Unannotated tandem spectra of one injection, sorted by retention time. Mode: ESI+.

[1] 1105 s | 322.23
113.049=424,114.007=956,208.172=776,209.099=9999,210.211=1142,226.171=1714

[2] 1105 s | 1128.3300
541.399=1467,613.238=2917,663.597=3034,780.509=2418,817.597=2335,848.666=2057,851.779=1417,890.288=2474,891.268=5107,892.127=1531,931.869=1709,933.191=7948,934.053=1689,1028.171=2157,1047.125=1451,1066.809=1571,1067.922=1821,1074.684=1938,1082.989=1544,1084.587=1559,1085.400=2641,1092.145=2203,1094.626=1603,1095.558=2778,1096.414=2235,1109.483=9115,1110.477=9999,1111.365=2478

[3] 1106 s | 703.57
273.291=1260,306.201=825,325.107=718,355.248=693,371.232=865,392.322=833,425.230=714,487.171=1070,493.173=857,551.156=3176,552.091=1066,561.472=1215,563.627=1677,566.345=731,622.392=1175,629.916=1450,642.310=865,643.328=949,657.180=2502,666.891=1174,670.148=2966,670.982=2468,671.594=871,676.472=893,684.246=3918,685.154=9999,686.286=1981,698.547=787

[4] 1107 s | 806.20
273.313=751,478.441=827,521.425=704,537.300=967,549.351=808,577.257=649,595.253=5253,605.768=637,606.568=1168,607.632=910,608.712=826,611.152=2610,612.274=1109,624.560=2619,625.892=1304,626.621=1312,642.541=951,643.520=735,708.383=765,746.225=1404,762.382=673,769.836=684,773.018=1351,773.995=1319,786.590=3183,787.294=9999,788.396=4624,796.197=748

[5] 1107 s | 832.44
280.970=1236,495.518=1174,504.419=1572,512.814=2221,520.785=1310,527.235=1185,634.305=4240,637.134=2336,639.248=1699,651.633=3991,652.505=8871,719.170=2416,733.376=1521,734.535=3679,735.783=2759,767.566=1171,773.184=1528,787.643=1794,788.362=1919,796.130=2149,797.118=1394,799.415=4174,800.554=1424,812.817=3032,813.639=9999,814.503=7953,815.265=4304,822.440=1235

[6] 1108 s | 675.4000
280.204=1304,306.237=1509,308.353=3288,322.247=2915,353.421=1505,367.303=3037,481.978=2036,504.266=1680,526.216=3833,527.319=2176,534.643=1246,557.507=1229,578.347=1379,602.288=1343,615.419=3352,624.688=1421,629.363=2446,632.365=1221,639.368=2527,640.990=1400,642.200=1327,643.211=4460,644.284=2168,646.303=1985,647.297=1301,656.445=7455,657.457=9999,658.555=9340

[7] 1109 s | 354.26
97.935=5195,115.129=1525,116.957=6327,132.973=1971,138.121=1561,147.138=3069,157.053=4426,159.017=2181,161.062=1754,165.150=1570,170.143=3193,173.073=3796,178.003=4785,179.153=3730,180.965=1966,192.209=5097,197.197=2676,199.180=2944,211.199=2160,213.062=9999,214.887=2632,228.941=4282,232.172=1986,243.086=1650,257.208=2578,258.279=2171,269.224=2254,276.270=2071

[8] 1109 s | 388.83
112.134=1182,131.079=854,138.127=1706,145.105=539,150.114=942,152.137=734,159.097=600,162.112=530,164.131=1120,166.075=889,175.149=470,176.120=633,178.136=848,183.098=712,190.162=828,192.181=1506,194.973=648,197.145=485,201.096=596,216.190=591,246.245=519,276.237=1382,294.256=1019,326.248=4138,327.214=1131,352.314=517,370.204=9999,371.196=7011

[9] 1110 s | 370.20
195.000=2710,268.938=404,295.000=918,311.007=1964,328.917=9999,353.058=1716

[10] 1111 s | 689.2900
210.908=1623,297.184=1516,335.299=1655,375.358=4367,393.104=2246,432.311=1712,449.175=2307,472.111=2405,547.545=4167,548.457=1520,551.458=4934,552.561=2705,591.456=1575,616.388=2519,628.256=2702,629.134=1526,630.485=1832,642.458=2680,644.016=3984,645.154=1506,654.992=1946,657.144=3908,660.019=1549,661.294=1649,670.664=9999,671.610=7123,672.377=8202,673.283=3503

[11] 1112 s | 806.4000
506.057=745,528.664=1194,551.242=829,577.465=1197,594.677=953,607.012=1710,607.745=1499,608.488=1345,609.299=908,611.109=7895,612.158=1306,625.500=2463,626.439=3579,643.583=1224,707.634=867,708.633=834,745.280=666,746.752=797,761.022=1228,761.994=849,768.652=647,770.535=2284,773.275=1008,774.107=2123,787.292=7577,788.306=9999,789.237=711,794.763=951

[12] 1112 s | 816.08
255.299=1411,273.167=1157,281.256=931,362.441=1401,418.285=1188,501.371=941,526.328=976,535.181=1367,568.572=1059,606.689=892,616.668=1246,620.377=2293,634.580=5273,635.485=3264,636.589=3979,652.521=9999,653.551=4480,654.628=4087,716.406=1793,771.647=869,782.430=894,783.326=1131,784.628=1418,796.486=3706,797.623=2192,798.378=2849,799.383=1218,814.556=2333

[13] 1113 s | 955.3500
555.223=1927,627.029=9999,644.313=730,645.169=4355,676.457=999,677.248=2280

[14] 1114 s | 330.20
195.034=2478,195.979=413,219.042=405,269.172=528,274.116=454,288.197=566,310.979=9999,312.100=1893,313.081=808

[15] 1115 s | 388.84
112.128=1345,131.156=552,138.098=1472,143.065=405,145.026=745,147.191=473,150.083=676,152.137=800,162.048=653,164.172=1174,166.128=798,178.156=516,190.197=420,192.140=1276,208.067=434,248.224=580,249.273=499,276.340=1055,294.246=945,295.295=440,324.377=700,326.308=3818,327.395=1299,344.354=893,370.224=9999,371.227=3606,372.227=417

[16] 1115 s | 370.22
195.021=2788,268.948=618,294.919=862,310.942=2258,329.017=9999,352.951=1745

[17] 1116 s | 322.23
113.006=500,113.975=964,209.114=9999,210.166=918,226.174=1820

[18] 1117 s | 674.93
211.038=2812,280.277=1719,309.006=1676,313.323=1610,375.143=1478,380.199=3154,392.255=1625,393.205=3689,448.946=1532,533.620=1651,537.474=2536,541.029=1400,576.394=1843,586.542=1400,595.815=1288,597.424=1296,615.219=1831,616.026=2030,625.131=2074,629.074=1529,643.359=3806,644.245=2416,655.346=9604,656.335=9999,657.422=8183,658.496=3733,659.192=1448,663.151=1843

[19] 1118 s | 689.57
283.214=951,309.289=1216,370.896=972,371.924=811,431.147=1192,431.999=1191,433.075=1488,450.455=1171,491.427=825,496.420=867,517.129=915,537.192=1839,538.123=818,547.476=1921,548.528=1366,549.605=2033,609.043=1166,610.530=907,629.224=1099,641.059=885,645.367=837,655.369=896,657.203=928,658.134=1177,670.531=3530,671.346=9999,672.279=3313,673.224=2414

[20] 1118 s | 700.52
309.324=1271,312.280=1667,313.345=2612,314.358=1307,383.442=1374,385.263=1452,435.316=1376,459.311=2912,463.481=2246,563.405=1565,601.713=2361,602.526=1814,603.638=1330,623.094=3159,624.367=2092,639.091=7148,640.169=4585,641.154=1935,655.336=5605,667.002=9999,668.135=6093,669.270=2527,672.223=1515,681.479=4794,682.403=2778,683.296=2286,684.975=2048,685.643=1435

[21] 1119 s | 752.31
354.246=9999,355.236=7836,356.265=487,372.303=606,373.292=668,554.630=502,570.565=662,571.664=528,572.582=2381,588.344=548,590.453=598,653.509=1030,654.384=1088,655.409=438,672.564=1025,706.416=452,707.786=447,719.139=635,732.663=1422,733.504=3291,734.481=2893,750.798=587

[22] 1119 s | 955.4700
555.188=2264,625.135=482,626.334=1648,627.137=9999,628.105=453,643.094=412,644.316=1139,645.131=4731,675.173=691,676.308=1119,677.199=2306,922.313=525,923.421=585

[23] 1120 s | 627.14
550.191=539,551.125=554,552.172=699,554.169=2942,555.173=9999,556.257=5844,568.306=508,594.353=742,595.237=1650,596.118=1036,608.136=1185,609.262=2323,610.405=1379

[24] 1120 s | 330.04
195.022=2751,269.002=657,273.045=603,310.919=9999,312.105=1950,313.165=612

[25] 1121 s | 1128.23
512.256=2082,553.334=1442,612.288=1686,613.271=3008,614.334=2025,817.430=2040,852.739=1734,853.601=2267,891.456=3393,931.916=2245,932.994=4047,933.763=3911,1046.423=3493,1067.343=1695,1068.369=2719,1076.385=1439,1082.684=2778,1084.633=1424,1091.307=2551,1092.511=1618,1094.426=3508,1095.545=4326,1096.218=2326,1097.331=1858,1108.443=8632,1109.535=9999,1110.557=7284,1111.472=1985

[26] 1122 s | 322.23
112.998=503,114.007=909,209.121=9999,210.095=1113,226.123=1875

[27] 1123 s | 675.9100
308.358=9999,326.225=1915,535.440=410,656.391=779,657.421=768,658.514=1634,659.464=651

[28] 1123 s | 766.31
282.313=1534,330.739=1059,372.741=1196,449.342=1049,483.921=973,491.238=864,501.360=920,502.281=835,584.446=4609,585.474=2130,586.474=2951,601.441=1277,602.545=1916,603.472=1067,609.267=969,623.585=1863,666.807=2712,667.587=1954,668.496=2876,669.612=2029,671.589=1048,686.680=1343,733.308=2885,734.205=1913,746.360=2304,746.974=1618,747.576=7485,748.462=9999

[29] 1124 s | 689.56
308.212=1357,370.895=3274,388.878=1914,389.801=1161,431.157=1258,432.183=1566,433.075=1517,495.177=1300,526.488=886,537.252=1479,538.290=903,547.428=1922,548.482=2021,549.462=3086,552.359=2445,607.313=2558,609.175=5336,610.306=940,629.195=1948,630.108=1134,646.471=1104,654.347=1272,657.242=2231,658.440=1448,670.478=4226,671.342=9999,672.267=5429,673.315=1669

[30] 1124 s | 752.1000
354.288=9999,355.339=3901,570.443=1283,572.441=777,588.475=451,609.382=696,652.354=451,654.440=792,732.280=1730,733.342=2113,734.392=1669

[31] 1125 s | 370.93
194.935=2649,268.949=498,295.014=835,310.924=2080,329.010=9999,353.014=1889

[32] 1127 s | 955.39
555.147=2217,625.209=438,626.245=974,627.124=9999,644.345=875,645.139=4311,676.295=1050,677.191=1786

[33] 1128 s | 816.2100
501.281=7477,503.335=6845,511.321=3130,526.393=6850,527.992=4753,536.318=4248,541.261=3295,567.366=3396,577.314=3149,581.128=4174,620.323=2929,621.124=3545,625.458=3906,635.753=4591,636.632=8130,652.492=8268,653.427=5300,654.559=6022,663.447=2828,719.367=6946,721.354=2963,735.488=4402,782.604=3144,783.641=3027,796.424=8125,797.534=9999,798.605=8470,799.711=3088

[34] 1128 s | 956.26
555.199=1931,556.290=950,626.338=1132,627.158=9999,628.129=4289,644.322=911,645.142=4587,646.141=1869,675.358=425,676.322=1037,677.184=1765,678.232=685,923.358=1380,924.499=676

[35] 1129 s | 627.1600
551.165=561,554.306=801,555.182=9999,556.182=3066,595.107=965,596.176=461,609.211=1618,610.297=698

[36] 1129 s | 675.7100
306.241=1261,308.263=9999,326.263=2793,362.286=710,367.302=619,380.130=621,521.540=729,526.251=770,533.281=651,535.280=1271,545.165=565,590.347=755,601.069=643,613.416=673,615.114=900,616.292=1069,617.287=812,631.396=729,640.454=779,641.376=804,643.168=1980,644.193=684,645.276=1078,647.214=784,656.597=2888,657.349=2519,658.376=5502,659.317=1255

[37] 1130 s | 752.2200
354.300=9999,355.290=5873,387.477=821,464.862=654,552.395=1452,553.519=857,554.543=1858,557.354=980,570.481=1814,571.737=1903,572.483=5234,588.387=1487,589.323=683,590.453=1141,611.949=759,652.498=666,654.516=1027,655.415=1284,672.204=1201,693.230=1096,705.458=951,719.238=1355,720.187=696,723.263=757,732.526=1709,733.448=9057,734.389=5517,750.561=1039

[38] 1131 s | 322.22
113.031=466,114.031=953,209.137=9999,210.130=1062,226.180=1618

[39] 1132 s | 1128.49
511.288=1717,533.437=1366,553.256=1322,613.301=2326,815.250=1616,824.932=1417,848.521=1896,849.695=1233,890.289=1299,891.229=4126,892.131=2272,933.321=4414,934.348=2881,1047.257=1319,1067.458=2309,1068.224=1974,1069.212=1455,1083.328=1885,1084.617=1603,1085.688=1232,1091.542=2086,1093.152=1391,1095.378=3886,1096.350=3042,1097.443=2539,1109.432=9242,1110.443=9999,1111.312=6244

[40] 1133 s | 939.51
556.226=481,627.162=3420,628.150=1985,629.213=9999,630.192=3310,659.171=584,661.226=1075

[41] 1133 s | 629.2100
555.348=2296,556.220=9999,557.203=3518

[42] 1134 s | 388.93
130.923=470,136.127=641,137.971=815,143.115=638,145.092=770,162.077=1160,164.063=908,166.047=714,176.066=653,183.013=527,190.162=749,192.147=516,194.003=1095,195.047=511,202.162=617,218.120=499,246.303=486,258.101=626,276.251=801,294.146=739,316.369=643,326.294=3042,327.346=688,344.239=1269,352.421=980,370.211=9999,371.084=4135,372.157=889

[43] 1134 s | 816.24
362.309=2615,501.312=4206,525.832=2599,526.477=2914,527.410=3276,528.411=5385,539.689=3305,553.376=2984,567.442=3276,583.510=3021,593.504=2891,607.505=2914,620.945=4564,623.511=2918,635.756=3546,636.622=5871,651.636=2871,652.576=8466,653.652=3017,654.580=8349,719.545=4700,720.598=2908,721.558=3400,735.403=2535,736.553=2593,796.447=4941,797.387=9999,798.443=8116

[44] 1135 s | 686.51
221.208=520,313.305=1791,341.106=709,342.058=795,353.215=629,356.083=1145,375.243=1732,393.203=1399,403.413=666,429.071=1560,430.003=1543,431.082=1548,432.041=633,449.188=9999,450.303=2178,459.266=661,551.522=1593,587.508=845,611.415=527,612.267=798,641.359=782,642.412=1767,653.129=644,655.241=920,667.201=837,668.327=7079,669.331=1534,670.443=991

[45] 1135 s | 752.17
275.144=676,354.328=5722,355.334=3278,479.430=906,484.406=1033,552.330=763,553.042=887,553.768=787,554.618=3562,558.066=1025,570.469=1750,571.444=1411,572.487=6586,588.479=1119,590.556=1359,610.412=799,652.903=702,653.661=774,654.515=1599,693.348=763,705.038=731,708.516=1071,714.902=857,719.128=1631,720.638=1532,724.125=917,733.175=9999,734.355=6977

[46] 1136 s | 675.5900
280.259=2126,282.289=1855,283.253=1556,306.322=2230,308.367=3010,322.302=1988,326.096=1137,362.298=1252,380.308=2580,526.365=1457,535.366=2093,538.515=2162,545.115=1559,595.390=1329,614.259=1620,615.226=2756,616.188=1736,630.442=1306,631.260=1582,639.457=2413,640.439=1366,643.269=2563,644.359=1505,647.345=1467,656.438=7665,657.299=9452,658.315=9999,659.322=1678

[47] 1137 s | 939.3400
556.199=485,627.205=4360,628.343=3235,629.191=9999,659.171=474,661.227=916

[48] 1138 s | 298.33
85.028=9999

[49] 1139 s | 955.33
554.138=535,555.237=2274,625.098=2446,626.187=5288,627.154=9999,643.292=2534,644.155=3310,645.094=6240,675.161=2014,676.170=4931,677.290=2116

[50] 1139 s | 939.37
556.230=496,627.162=2132,628.177=1236,629.209=9999,630.207=2737,661.197=1092

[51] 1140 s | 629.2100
555.392=1601,556.218=9999,557.173=2580

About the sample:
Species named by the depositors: Uncultured marine microbial community
Mass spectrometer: LTQ
Study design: Intact polar lipids were extracted from marine particulate organic matter collected in the water column of a Pacific Ocean trench region. Runs are labelled by sampling depth and ionization mode.
Material: marine particulate organic matter
Extract: intact polar lipids
Setting: water column depth 140 m
Method: positive ionization, LTQ
Title: Intact Polar Lipids from Marine Particulate Org Surface
Accession: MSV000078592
